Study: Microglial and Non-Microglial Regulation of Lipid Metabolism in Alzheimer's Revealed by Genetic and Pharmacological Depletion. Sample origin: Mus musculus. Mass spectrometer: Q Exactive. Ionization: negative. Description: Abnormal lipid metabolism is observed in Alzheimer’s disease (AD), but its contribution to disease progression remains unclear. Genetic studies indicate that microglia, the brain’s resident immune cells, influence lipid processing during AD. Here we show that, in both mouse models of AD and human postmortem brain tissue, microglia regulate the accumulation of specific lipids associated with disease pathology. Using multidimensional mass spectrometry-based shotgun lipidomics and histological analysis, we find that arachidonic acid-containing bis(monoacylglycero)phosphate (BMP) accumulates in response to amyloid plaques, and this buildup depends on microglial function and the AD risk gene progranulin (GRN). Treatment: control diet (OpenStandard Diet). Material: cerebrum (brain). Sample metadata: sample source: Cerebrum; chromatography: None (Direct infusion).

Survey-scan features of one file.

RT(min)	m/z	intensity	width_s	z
2.64	816.529	4.8e4	13	-
2.64	836.576	3.7e4	8	-
2.64	821.540	3.4e4	10	-
2.64	733.485	3.1e4	14	-
2.64	884.942	3.0e4	3	-
2.65	611.093	1.6e5	27	1
2.65	608.283	1.4e5	11	-
2.65	878.495	7.8e4	10	1
2.65	826.431	7.5e4	13	-
2.65	878.600	7.0e4	11	1
2.65	906.632	6.9e4	11	-
2.65	891.641	6.8e4	9	-
2.65	976.421	5.6e4	10	-
2.65	573.375	5.3e4	23	-
2.65	726.541	4.9e4	11	-
2.65	862.606	4.9e4	12	-
2.65	811.946	4.6e4	11	-
2.65	751.000	4.3e4	3	-
2.65	972.913	4.3e4	11	-
2.65	912.931	3.9e4	13	-
2.65	761.491	3.7e4	8	2
2.65	659.449	3.7e4	13	-
2.65	807.932	3.6e4	4	-
2.65	575.442	3.5e4	5	-
2.65	723.261	3.2e4	30	-
2.65	919.835	3.1e4	6	-
2.65	845.947	3.0e4	6	-
2.65	692.444	2.8e4	5	-
2.66	834.526	2.9e6	10	1
2.66	678.432	2.8e6	11	1
2.66	885.546	1.5e6	11	-
2.66	788.542	9.3e5	10	1
2.66	693.468	6.8e5	11	1
2.66	888.620	5.6e5	11	1
2.66	778.511	4.7e5	11	1
2.66	857.515	3.4e5	11	-
2.66	786.526	3.3e5	10	1
2.66	578.273	3.1e5	69	1
2.66	883.531	2.9e5	11	-
2.66	744.479	2.8e5	10	1
2.66	810.526	2.7e5	10	-
2.66	972.831	2.1e5	28	-
2.66	824.542	1.7e5	11	-
2.66	776.940	1.4e5	13	-
2.66	849.545	1.3e5	11	-
2.66	673.479	1.3e5	9	-
2.66	832.547	1.2e5	11	-
2.66	760.510	1.1e5	10	-
2.66	795.548	1.1e5	11	-
2.66	832.511	9.5e4	10	-
2.66	804.515	9.1e4	10	1
2.66	909.547	8.9e4	10	1
2.66	784.547	8.4e4	10	-
2.66	717.938	7.7e4	15	-
2.66	619.915	7.1e4	6	-
2.66	858.944	6.7e4	11	-
2.66	684.942	6.7e4	9	-
2.66	711.435	6.5e4	11	-
2.66	827.941	6.0e4	4	-
2.66	775.545	5.9e4	11	-
2.66	750.933	5.9e4	9	-
2.66	892.946	5.7e4	11	-
2.66	776.957	5.7e4	11	-
2.66	602.316	5.7e4	8	-
2.66	621.354	5.6e4	13	-
2.66	865.499	5.5e4	11	-
2.66	920.942	5.4e4	11	-
2.66	978.922	5.3e4	12	-
2.66	909.423	5.2e4	10	-
2.66	737.493	5.1e4	10	2
2.66	975.779	5.0e4	11	-
2.66	800.541	4.7e4	13	-
2.66	645.433	4.7e4	11	-
2.66	809.550	4.5e4	13	-
2.66	812.536	4.3e4	9	-
2.66	734.937	4.2e4	12	-
2.66	681.471	4.2e4	16	-
2.66	893.930	4.1e4	11	-
2.66	635.447	4.1e4	13	-
2.66	937.939	4.1e4	11	-
2.66	905.619	4.1e4	11	-
2.66	821.854	4.0e4	11	-
2.66	993.923	4.0e4	16	-
2.66	550.947	3.9e4	8	-
2.66	749.492	3.8e4	9	2
2.66	688.480	3.5e4	17	-
2.66	936.839	3.3e4	17	-
2.66	806.495	3.2e4	10	-
2.66	676.964	3.2e4	7	-
2.66	699.494	3.2e4	14	-
2.66	772.965	3.2e4	3	-
2.66	628.909	3.1e4	18	-
2.66	728.902	3.0e4	3	-
2.66	797.530	2.9e4	2	-
2.66	845.643	2.8e4	3	-
2.66	745.954	2.6e4	4	-
2.67	861.942	5.8e4	10	-
2.67	748.520	5.6e4	13	-
2.67	585.362	4.2e4	11	-
2.67	723.494	4.0e4	10	-
